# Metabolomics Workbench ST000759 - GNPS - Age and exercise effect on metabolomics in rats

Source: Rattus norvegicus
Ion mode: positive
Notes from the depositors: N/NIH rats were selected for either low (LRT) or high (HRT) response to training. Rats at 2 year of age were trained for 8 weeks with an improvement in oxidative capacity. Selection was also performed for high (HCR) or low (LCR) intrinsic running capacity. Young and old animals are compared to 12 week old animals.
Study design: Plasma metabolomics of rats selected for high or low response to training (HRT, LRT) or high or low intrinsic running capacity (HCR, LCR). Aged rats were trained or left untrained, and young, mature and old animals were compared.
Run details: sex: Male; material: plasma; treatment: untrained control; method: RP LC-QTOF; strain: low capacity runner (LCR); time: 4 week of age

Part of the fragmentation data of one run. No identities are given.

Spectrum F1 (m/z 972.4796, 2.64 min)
637.3010=999 / 654.3287=320 / 972.4738=265 / 581.2393=174 / 525.1739=30

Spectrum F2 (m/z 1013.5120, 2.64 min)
736.4051=999 / 637.2998=949 / 1013.5130=449 / 654.3292=221 / 974.9264=220 / 659.2836=161 / 376.3151=129 / 581.2374=128 / 377.3227=98 / 638.3038=23 / 637.5035=20

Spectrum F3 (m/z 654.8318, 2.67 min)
637.3013=999 / 581.2399=526 / 638.3065=329 / 525.1786=150 / 582.2453=103 / 337.0230=50 / 393.0852=47 / 469.1161=30 / 654.8283=26 / 526.1821=23

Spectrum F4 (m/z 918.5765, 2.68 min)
637.3004=999 / 918.5640=876 / 581.2390=263 / 282.2778=41 / 525.1699=29

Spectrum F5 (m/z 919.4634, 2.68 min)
637.3018=999 / 638.3069=918 / 531.2712=396 / 582.2429=240 / 581.2397=228 / 654.3282=150 / 548.2887=61 / 659.2952=40 / 397.1989=37 / 919.4621=31 / 283.2863=26

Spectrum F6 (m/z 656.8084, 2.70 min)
639.3060=999 / 637.2994=486 / 583.2476=429 / 581.2407=172 / 656.8098=159 / 527.1789=77 / 654.3256=77 / 526.1783=69 / 582.2344=54 / 582.2587=52 / 338.0319=47 / 395.0925=46 / 525.1846=45 / 648.2989=39

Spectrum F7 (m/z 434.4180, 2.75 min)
88.1130=999 / 434.4177=882 / 378.0982=63 / 416.3264=49 / 399.3251=46 / 417.2095=41 / 417.3350=37 / 181.0853=35 / 417.2256=30 / 119.0852=24 / 351.2096=23 / 399.2525=22 / 381.3102=21 / 88.0759=20

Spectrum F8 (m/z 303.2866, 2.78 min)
286.1509=999 / 88.1127=924 / 89.0631=774 / 182.9941=621 / 220.0993=584 / 107.0721=543 / 138.9666=541 / 182.9712=355 / 199.0290=278 / 181.0186=265 / 220.9722=195 / 165.0911=169 / 135.0752=153 / 59.0619=101

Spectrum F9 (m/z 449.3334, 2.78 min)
59.0617=999 / 306.1440=103

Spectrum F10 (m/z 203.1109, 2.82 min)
101.0088=999 / 143.0556=926 / 82.9986=876 / 143.0247=181 / 141.0751=180 / 102.0934=153 / 79.0533=101 / 101.9487=38

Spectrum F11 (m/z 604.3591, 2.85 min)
604.3640=999 / 74.0980=230 / 531.2644=127 / 397.1995=48 / 587.3058=43 / 587.3588=39 / 546.3542=30 / 119.0842=28 / 88.1127=27 / 441.3332=21 / 559.2939=14 / 397.2187=13 / 263.1185=13 / 397.2904=12

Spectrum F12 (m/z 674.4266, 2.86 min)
614.1793=999 / 616.1704=396 / 433.1509=245 / 668.7477=152 / 663.0751=108 / 377.0911=86 / 657.3911=65 / 100.1124=65 / 669.0845=55 / 133.0848=53 / 143.1161=52 / 549.0153=42 / 657.7329=42 / 657.4815=31

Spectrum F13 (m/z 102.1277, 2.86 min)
102.1293=999 / 60.0477=540 / 60.0842=357

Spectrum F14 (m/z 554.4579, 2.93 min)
371.0993=999 / 355.0695=658 / 554.4581=276 / 223.0627=241 / 281.0511=190 / 266.9977=184 / 420.1843=149 / 207.0329=105 / 537.4314=98 / 537.1484=84 / 419.1818=54 / 297.0837=53 / 519.1284=48 / 445.1237=30

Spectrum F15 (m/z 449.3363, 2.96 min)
449.3335=999 / 59.0628=389 / 367.2847=73 / 389.2440=42 / 88.1152=31 / 102.1262=21 / 431.3501=19 / 239.1471=14 / 431.4081=13 / 413.3205=12 / 407.2368=12 / 350.3432=11 / 345.0139=11 / 284.9249=10

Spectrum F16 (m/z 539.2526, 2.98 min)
539.2488=999 / 159.0819=248 / 184.0730=226 / 521.3908=110 / 373.0985=80 / 418.9667=51 / 175.0138=51 / 374.9652=48 / 371.1055=48 / 481.2132=44 / 451.2882=42 / 281.0453=42 / 419.2354=41 / 231.0697=38

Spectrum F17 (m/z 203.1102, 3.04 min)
143.0533=999 / 83.0009=902 / 101.0105=528 / 143.0197=264 / 102.1289=167 / 143.0822=88 / 102.0877=74 / 162.0089=47 / 101.9758=37

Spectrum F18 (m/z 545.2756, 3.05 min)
435.1683=999 / 545.2808=619 / 229.0016=339 / 379.1055=181 / 183.0408=133 / 485.2950=103 / 485.1992=80 / 485.1198=44 / 425.2326=30 / 381.2859=28 / 165.0293=28 / 323.2239=26 / 184.0713=25 / 441.2057=23

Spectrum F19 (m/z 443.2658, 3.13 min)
323.2256=999 / 443.2646=241 / 383.2446=211 / 309.2099=193 / 341.2361=26

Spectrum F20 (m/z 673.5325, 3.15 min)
329.2419=999 / 673.5323=615 / 367.2797=187 / 389.2620=51 / 613.5005=45

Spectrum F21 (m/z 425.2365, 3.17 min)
425.2370=999 / 80.9482=271 / 324.2252=239 / 367.2751=173 / 323.2289=105 / 239.1477=86 / 240.1522=82 / 367.2927=79 / 365.1085=66 / 324.2446=62 / 389.3642=42 / 343.2034=39 / 365.3075=30 / 325.2542=19

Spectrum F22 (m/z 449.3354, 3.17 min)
367.2799=999 / 449.3340=853 / 59.0626=460 / 389.2600=322 / 104.9932=98 / 315.2289=79 / 417.1533=31 / 393.0564=30 / 366.1254=29 / 405.2502=25 / 355.0748=21

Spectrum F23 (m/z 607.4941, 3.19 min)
323.2245=999 / 607.4932=900 / 341.2309=44 / 547.2577=32

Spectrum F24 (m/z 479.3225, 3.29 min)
88.1131=999 / 479.3214=315 / 89.1167=239 / 59.0632=73

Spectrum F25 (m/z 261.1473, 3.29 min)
98.9748=999 / 159.0336=434 / 160.0360=408 / 139.0034=304 / 200.0657=243 / 99.9826=236 / 159.9987=218 / 141.0125=204 / 200.9241=183 / 140.9593=179 / 173.0638=170 / 116.9145=139 / 200.9711=122 / 140.0010=102

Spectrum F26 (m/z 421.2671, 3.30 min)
421.2695=999 / 169.0274=876 / 112.9995=241 / 386.3408=228 / 257.0005=206 / 300.9873=155 / 338.9580=155 / 88.1143=131 / 139.0191=62 / 214.9564=62 / 338.9727=58 / 313.9973=56 / 257.0245=51 / 256.9838=51

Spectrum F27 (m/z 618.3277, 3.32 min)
618.3281=999 / 88.1131=134 / 559.1573=16 / 616.3585=11 / 574.2013=11 / 558.2820=10 / 531.2675=10 / 559.1694=8 / 559.1815=5 / 559.3096=5 / 545.1638=5

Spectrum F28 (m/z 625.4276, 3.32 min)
625.4328=999 / 565.2510=171 / 521.2015=56 / 607.4833=49 / 581.1862=48 / 565.1697=24 / 565.2323=24 / 521.2352=11 / 507.2391=11 / 219.1787=7

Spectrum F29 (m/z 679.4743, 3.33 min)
679.4712=999 / 184.0741=126 / 619.1824=106 / 100.1137=66 / 619.4690=46 / 185.0725=32 / 619.2050=15 / 83.0847=14

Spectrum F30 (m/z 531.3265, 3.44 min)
531.3267=999 / 119.0860=317 / 397.1962=66 / 133.0645=65 / 411.1800=42 / 443.3075=35 / 307.1155=34 / 263.1281=34 / 243.1038=28 / 235.1476=25 / 417.2843=14 / 427.3188=13 / 237.1595=8 / 187.1200=8

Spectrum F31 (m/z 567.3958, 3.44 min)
567.4000=999 / 59.0632=158 / 284.2969=148 / 413.2595=101 / 507.2187=82 / 511.1915=56 / 312.2930=41 / 88.1141=38 / 549.3794=36 / 184.0753=35 / 508.2433=26 / 433.1931=24 / 413.2811=24 / 399.0732=23

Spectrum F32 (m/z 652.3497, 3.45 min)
652.3488=999 / 88.1130=168 / 262.1163=16 / 368.2637=8 / 367.2714=7 / 592.1744=6 / 261.1130=6

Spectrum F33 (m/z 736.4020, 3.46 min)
637.3332=999 / 309.2760=506 / 606.3088=366 / 607.3281=294 / 618.2017=257 / 100.1136=243 / 616.1703=212 / 676.2551=211 / 617.1882=168 / 220.1793=160 / 391.2956=160 / 388.1498=160 / 353.2110=152 / 219.1778=140

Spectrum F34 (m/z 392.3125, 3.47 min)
149.0231=999 / 150.0262=490 / 167.0338=125 / 280.1625=77 / 168.0370=65 / 279.1593=40 / 71.0860=32 / 57.0729=30 / 113.1325=25 / 262.1513=20

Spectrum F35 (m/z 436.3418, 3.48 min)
436.3387=999 / 391.2794=724 / 149.0227=665 / 279.1560=93 / 167.0312=85 / 261.1443=56 / 113.1331=31 / 71.0878=28

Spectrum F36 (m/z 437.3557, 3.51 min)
392.2881=999 / 149.0226=699 / 150.0265=269 / 419.3522=263 / 256.9622=152 / 167.0341=142 / 391.2854=126 / 280.1630=112 / 279.1574=69 / 168.0356=68 / 261.1509=55 / 71.0862=46 / 88.1122=44 / 262.1538=38

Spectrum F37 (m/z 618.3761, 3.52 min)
618.3727=999 / 88.1131=218 / 559.1639=22 / 558.1623=15 / 531.2759=11 / 506.1817=9 / 558.2329=7 / 425.3292=6

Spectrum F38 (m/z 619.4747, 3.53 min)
619.4774=999 / 184.0724=524 / 88.1134=178 / 89.1175=32 / 601.4796=30 / 532.2626=19 / 531.2730=15 / 310.3075=14 / 125.0012=13 / 559.2960=11 / 499.2388=11

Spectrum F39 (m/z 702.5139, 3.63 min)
702.5114=999 / 177.0896=171 / 503.2723=25 / 642.3212=23 / 642.2694=19 / 642.3749=18 / 685.4597=18 / 503.3017=17 / 699.0324=16 / 133.0645=13 / 642.4648=11 / 639.4133=10 / 685.5165=10 / 309.2732=10

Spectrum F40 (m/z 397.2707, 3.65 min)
397.2757=999 / 337.2376=244 / 100.1133=122 / 323.2271=94 / 173.0424=69 / 155.0301=51 / 285.1800=29 / 88.1120=28 / 310.2176=22 / 119.0884=20 / 285.1662=20 / 83.0877=17 / 102.1297=9 / 84.0827=9

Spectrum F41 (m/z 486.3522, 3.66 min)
486.3591=999 / 471.3246=336 / 88.1121=246 / 323.2230=100 / 451.3430=42 / 383.2789=38 / 426.3544=13 / 216.1069=10

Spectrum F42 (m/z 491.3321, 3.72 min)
100.1129=999 / 101.1152=330 / 491.3364=139 / 83.0876=81 / 392.2867=44 / 149.0220=37 / 101.0714=32 / 474.3184=30 / 362.1861=25 / 84.0884=25 / 418.2467=24

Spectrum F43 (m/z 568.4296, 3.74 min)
568.4266=999 / 88.1135=187 / 184.0730=37 / 533.4354=29 / 533.4566=28 / 551.4633=27 / 74.0980=23 / 327.2895=22 / 508.1966=14 / 550.3702=13 / 515.4601=12 / 550.4161=12 / 497.4141=12 / 389.2627=10

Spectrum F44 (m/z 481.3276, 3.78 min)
327.2878=999 / 481.3300=138 / 88.1134=114 / 89.1164=70 / 271.2596=30 / 420.9910=30 / 90.1207=20

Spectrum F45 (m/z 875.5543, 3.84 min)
875.5569=999 / 309.2802=516 / 871.0447=120 / 413.2620=118 / 867.0497=109 / 866.7933=102 / 857.6804=100 / 310.2761=87 / 307.2625=83 / 871.9477=80 / 133.0849=72 / 872.3278=70 / 871.3282=70 / 457.2743=69

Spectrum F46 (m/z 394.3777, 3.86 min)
151.0284=999 / 150.0259=779 / 394.3745=717 / 149.0226=632 / 59.0634=585 / 152.0305=401 / 377.3247=199 / 195.1214=174 / 168.0434=124 / 282.1672=121 / 169.0404=109 / 170.0421=92 / 311.1446=83 / 88.1111=57

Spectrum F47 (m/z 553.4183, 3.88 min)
553.4161=999 / 493.2532=284 / 493.3632=102 / 518.4563=77 / 59.0651=72 / 489.4665=51 / 500.4677=31 / 88.1185=30 / 405.0727=28 / 223.1254=28 / 184.0651=25 / 535.4646=21 / 518.4810=21 / 184.0782=21

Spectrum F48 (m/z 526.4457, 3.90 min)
526.4439=999 / 88.1132=556 / 508.3598=31 / 491.4472=31 / 413.2625=17 / 327.1978=16 / 184.0752=13

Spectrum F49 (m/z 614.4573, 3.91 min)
614.4617=999 / 177.0900=276 / 415.2313=58 / 555.3503=24 / 555.1720=23 / 415.2493=18 / 133.0620=17 / 579.4963=16 / 489.0672=14 / 555.1441=14 / 425.3309=13 / 554.2698=11 / 414.2628=10 / 413.2740=10

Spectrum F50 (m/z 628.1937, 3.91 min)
371.1002=999 / 355.0688=833 / 628.1919=683 / 445.1197=263 / 223.0630=235 / 266.9980=189 / 281.0515=182 / 341.0189=161 / 429.0882=123 / 297.0799=77 / 593.1568=75 / 207.0318=65 / 611.1656=61 / 241.0732=32

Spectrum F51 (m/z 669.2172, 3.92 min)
669.2219=999 / 59.0641=140 / 219.1737=60 / 279.0932=41 / 413.2682=27 / 596.3738=26 / 564.9004=25 / 468.8117=23 / 238.1646=21 / 356.0776=20 / 196.1105=15 / 283.2534=13 / 133.0802=13 / 607.1276=13

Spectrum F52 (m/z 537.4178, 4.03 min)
537.4256=999 / 59.0645=214 / 385.2943=138 / 375.2924=73 / 519.4192=69 / 477.2063=66 / 147.0685=36 / 504.1032=34 / 282.0486=25 / 403.3095=25 / 403.2931=15 / 375.2691=15 / 88.1122=7

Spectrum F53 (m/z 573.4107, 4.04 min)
573.4051=999 / 161.1310=93 / 59.0634=43 / 119.0844=40 / 411.1724=32 / 133.0992=32 / 529.2473=31 / 133.0656=27 / 414.2775=25 / 415.2661=24 / 413.2646=24 / 183.1216=23 / 263.1242=21 / 571.6419=18

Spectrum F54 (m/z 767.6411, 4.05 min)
483.3492=999 / 767.6302=705 / 750.5995=364 / 175.1317=83 / 309.2793=71 / 233.1740=61 / 117.0910=46 / 291.2154=37 / 763.2422=27

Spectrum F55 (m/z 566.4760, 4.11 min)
566.4747=999 / 88.1131=340 / 369.3475=109 / 479.3733=45 / 419.3569=23 / 564.6819=14

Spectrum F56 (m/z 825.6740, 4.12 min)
541.3919=999 / 825.6723=753 / 808.6423=343 / 175.1325=77 / 233.1739=66 / 117.0921=39 / 291.2148=38 / 349.2552=30

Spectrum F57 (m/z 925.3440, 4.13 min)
925.3395=999 / 309.2788=497 / 921.0882=259 / 920.8340=209 / 133.0866=181 / 921.3334=162 / 327.2019=131 / 916.5782=120 / 921.0622=116 / 507.2677=108 / 520.3246=103 / 310.2807=99 / 283.1740=86 / 415.2478=84

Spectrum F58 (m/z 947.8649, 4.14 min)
947.8586=999 / 309.2770=516 / 943.3536=164 / 943.8426=144 / 943.6047=138 / 133.0840=122 / 415.2538=117 / 459.2827=110 / 371.2306=103 / 943.8621=100 / 310.2799=91 / 307.2615=85 / 652.4935=76 / 608.3792=73

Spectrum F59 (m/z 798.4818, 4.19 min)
391.2835=999 / 798.4749=262 / 149.0232=196 / 279.1584=84 / 167.0334=58 / 261.1485=29 / 408.3085=24 / 113.1320=20

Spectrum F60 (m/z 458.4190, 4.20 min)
88.1129=999 / 458.4152=693 / 398.2937=638 / 423.3680=101 / 441.2634=77 / 286.1703=62 / 397.3111=61 / 132.1381=42 / 173.0401=40 / 441.3177=39 / 375.1984=36 / 174.0417=32 / 173.0487=24 / 135.1119=21

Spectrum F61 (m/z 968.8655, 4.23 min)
968.8651=999 / 309.2769=472 / 964.8528=261 / 964.6104=178 / 327.2018=121 / 960.3449=101 / 371.2252=84 / 310.2819=83 / 133.0858=68 / 960.5890=59 / 265.1667=52 / 177.1127=49 / 415.2401=44 / 307.2553=44

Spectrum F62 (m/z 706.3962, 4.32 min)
706.3969=999 / 88.1124=187 / 309.2789=168 / 413.2591=77 / 644.3920=58 / 701.9456=56 / 133.0850=52 / 702.4453=45 / 316.1889=44 / 689.4826=43 / 310.2728=34 / 644.3795=33 / 702.2044=32 / 184.0725=30

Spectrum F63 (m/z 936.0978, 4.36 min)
936.0978=999 / 309.2784=639 / 930.2544=261 / 931.8461=249 / 932.0946=206 / 310.2834=181 / 931.5865=164 / 930.5856=151 / 924.9200=127 / 133.0851=120 / 177.1113=115 / 307.2586=90 / 927.3358=82 / 927.5795=77

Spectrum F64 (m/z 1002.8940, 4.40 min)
1002.8936=999 / 309.2778=499 / 997.3013=191 / 996.9806=121 / 998.6366=120 / 998.8917=110 / 133.0855=95 / 310.2828=87 / 177.1111=78 / 371.2274=76 / 998.3820=74 / 476.3061=61 / 415.2517=58 / 327.2034=56

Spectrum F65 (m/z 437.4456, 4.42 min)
100.1128=999 / 437.4466=598 / 392.2866=191 / 149.0226=138 / 377.2919=122 / 88.1140=119 / 83.0871=90 / 150.0254=55 / 350.3389=30 / 280.1617=28 / 55.0591=26 / 167.0350=25 / 376.2846=21

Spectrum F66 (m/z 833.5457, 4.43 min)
833.5464=999 / 309.2790=556 / 829.0340=200 / 829.2927=107 / 133.0861=98 / 824.7763=91 / 177.1095=78 / 310.2826=77 / 495.2621=77 / 829.5227=73 / 704.4052=72 / 760.4483=71 / 388.2422=59 / 816.4973=53

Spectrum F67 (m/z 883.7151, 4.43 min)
599.4318=999 / 883.7123=945 / 866.6863=318 / 233.1756=75 / 175.1321=73 / 291.2188=66 / 117.0929=44 / 349.2668=35 / 309.2708=33 / 407.2987=28 / 877.8954=26 / 493.3936=23

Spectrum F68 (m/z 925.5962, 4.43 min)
925.5930=999 / 309.2795=485 / 921.5869=134 / 133.0863=127 / 476.3136=102 / 177.1127=91 / 310.2761=73 / 432.2890=65 / 921.0895=61 / 353.3044=59 / 921.3415=58 / 239.1414=48 / 371.2285=47 / 917.3719=42

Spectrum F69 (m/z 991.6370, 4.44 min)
991.6378=999 / 309.2764=279 / 133.0861=85 / 987.6309=78 / 564.3568=78 / 177.1122=66 / 432.2870=58 / 388.2483=55 / 987.3704=54 / 353.2306=53 / 310.2838=49 / 520.3224=46 / 327.2076=45 / 654.2363=40

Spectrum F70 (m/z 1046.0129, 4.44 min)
1046.0090=999 / 1040.3346=157 / 309.2792=155 / 307.2629=50 / 310.2819=49 / 520.3353=37 / 133.0851=34 / 1040.6600=28 / 1040.6857=26 / 1041.9054=24 / 551.3076=24 / 439.2388=21 / 308.2638=20 / 415.2682=19

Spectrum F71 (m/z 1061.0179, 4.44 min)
1061.0182=999 / 1055.3456=141 / 309.2774=129 / 1055.0127=41 / 1055.6843=31 / 310.2820=25 / 1055.6506=24 / 133.0848=24 / 415.2529=23 / 283.1759=21 / 1057.6251=20 / 459.2782=16 / 1055.3953=14 / 433.2736=13

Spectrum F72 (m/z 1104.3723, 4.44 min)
1104.3746=999 / 1099.0321=107 / 309.2755=96 / 307.2616=40 / 1098.3895=31 / 1098.7103=25 / 1095.6735=25 / 177.1119=19 / 263.1469=18 / 1042.5936=18 / 692.4001=15 / 133.0849=13 / 1044.2690=12 / 1042.4044=12

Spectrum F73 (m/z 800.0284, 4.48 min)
800.0176=999 / 309.2782=751 / 795.5137=223 / 392.2924=166 / 391.2822=164 / 796.0126=161 / 307.2637=156 / 781.5475=150 / 795.7606=146 / 133.0859=102 / 177.1132=90 / 221.1372=76 / 791.5134=71 / 310.2818=66

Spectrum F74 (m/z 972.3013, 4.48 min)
972.2996=999 / 309.2787=189 / 966.6183=171 / 307.2615=74 / 966.2881=54 / 966.9730=35 / 133.0858=25 / 283.2640=22 / 503.3061=22 / 177.1143=21 / 960.6143=18 / 960.9373=18 / 284.1817=16 / 388.2430=13

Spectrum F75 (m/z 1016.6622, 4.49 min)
1016.6604=999 / 1010.9835=179 / 309.2786=177 / 1011.3179=80 / 307.2598=66 / 1005.3171=34 / 310.2827=34 / 1012.6343=27 / 1010.6483=25 / 133.0857=25 / 177.1098=23 / 679.2808=22 / 679.4081=22 / 580.5355=17

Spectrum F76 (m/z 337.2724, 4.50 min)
216.9445=999 / 321.3121=751 / 295.1457=720 / 254.1462=557 / 302.2872=486 / 59.0615=403 / 320.1747=375 / 279.1022=350 / 250.2227=331 / 216.9552=309 / 194.0967=292 / 100.0417=279 / 295.2151=240 / 127.0828=236

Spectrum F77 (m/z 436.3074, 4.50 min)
376.2876=999 / 391.2834=628 / 149.0227=552 / 374.2714=121 / 167.0329=97 / 279.1580=93 / 310.2170=34 / 418.3347=32 / 113.1329=32 / 419.3203=31 / 261.1469=31 / 153.0539=30 / 419.1701=30 / 98.9750=28

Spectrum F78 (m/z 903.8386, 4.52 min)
903.8347=999 / 309.2789=707 / 899.8202=223 / 899.5790=223 / 310.2800=143 / 133.0859=133 / 327.1996=131 / 899.3294=110 / 371.2274=109 / 432.2792=93 / 503.3101=84 / 520.3273=84 / 388.2567=78 / 283.1732=78

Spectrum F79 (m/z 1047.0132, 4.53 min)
1047.0123=999 / 309.2773=111 / 1041.3369=92 / 415.2506=26 / 310.2837=25 / 371.2250=24 / 459.2805=23 / 177.1105=22 / 432.2816=21 / 307.2592=20 / 133.0853=20 / 1040.9949=18 / 1041.6780=17 / 520.3315=17

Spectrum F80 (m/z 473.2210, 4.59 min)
417.1574=999 / 473.2196=449 / 147.0204=148 / 361.0958=146 / 305.0330=64 / 165.0309=59 / 229.0022=56 / 210.9909=45 / 147.1178=43 / 117.0101=21 / 159.0202=21

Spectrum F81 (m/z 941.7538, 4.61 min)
941.7565=999 / 657.4743=985 / 924.7318=376 / 233.1763=62 / 291.2157=59 / 175.1318=50 / 407.3041=41 / 643.2930=36 / 937.8457=34 / 309.2758=33 / 349.2550=32 / 117.0912=30

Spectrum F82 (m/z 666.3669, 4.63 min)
666.3644=999 / 621.3066=908 / 509.1837=103 / 565.2434=86 / 433.1527=23 / 453.1190=22 / 335.1744=20

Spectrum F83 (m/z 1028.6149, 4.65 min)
621.3074=999 / 638.3345=361 / 1028.6088=145 / 565.2458=86 / 509.1810=54 / 391.2821=25

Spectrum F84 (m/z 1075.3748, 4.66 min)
1075.3632=999 / 309.2765=158 / 1069.6851=79 / 1070.0286=43 / 643.2883=24 / 1064.0184=23 / 133.0873=21 / 652.5073=19 / 1069.3568=17 / 455.3269=16 / 177.1107=13 / 683.3893=12 / 621.3179=11 / 643.3070=11

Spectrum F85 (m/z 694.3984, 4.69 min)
694.3963=999 / 579.5310=138 / 621.3068=130 / 74.0982=95 / 509.1830=20 / 565.2410=11

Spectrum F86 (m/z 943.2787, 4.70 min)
943.2839=999 / 937.6113=212 / 309.2802=195 / 307.2656=73 / 310.2782=54 / 931.9347=42 / 643.2789=42 / 883.2295=38 / 937.2697=32 / 937.9436=30 / 899.2797=27 / 881.2095=27 / 133.0858=26 / 177.1151=24

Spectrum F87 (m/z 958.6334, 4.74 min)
958.6319=999 / 621.3086=533 / 338.3427=351 / 309.2783=70 / 565.2426=56 / 509.1789=49 / 952.9467=45 / 953.2952=21 / 310.2826=19 / 335.1672=11 / 338.2002=11

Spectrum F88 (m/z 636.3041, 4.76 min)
619.2958=999 / 621.3053=489 / 636.3045=370 / 509.1918=205 / 430.3760=192 / 337.1543=184 / 621.2659=105 / 429.3726=65 / 565.2444=60 / 563.2151=60 / 297.1090=44 / 223.0535=31 / 453.1171=27 / 309.2785=22

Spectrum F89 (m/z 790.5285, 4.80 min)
790.5282=999 / 309.2784=788 / 310.2818=210 / 786.0174=194 / 786.2690=131 / 308.2949=126 / 133.0862=126 / 371.2273=77 / 177.1114=70 / 415.2511=65 / 327.1999=62 / 432.2805=61 / 459.2756=61 / 476.3058=59

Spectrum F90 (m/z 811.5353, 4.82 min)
811.5344=999 / 309.2789=868 / 807.0240=286 / 310.2818=182 / 807.2763=157 / 184.0731=111 / 133.0871=93 / 177.1116=64 / 802.7703=57 / 807.5320=43 / 327.2015=39 / 89.0604=36 / 803.0280=34 / 265.2506=33

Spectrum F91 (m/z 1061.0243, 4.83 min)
1061.0237=999 / 309.2792=191 / 1055.3512=130 / 1055.6858=41 / 310.2820=32 / 1055.0083=23 / 133.0858=19 / 1049.6724=17 / 776.5711=16 / 177.1116=14 / 775.5711=14 / 1043.8275=11 / 1057.6273=11 / 696.5204=8
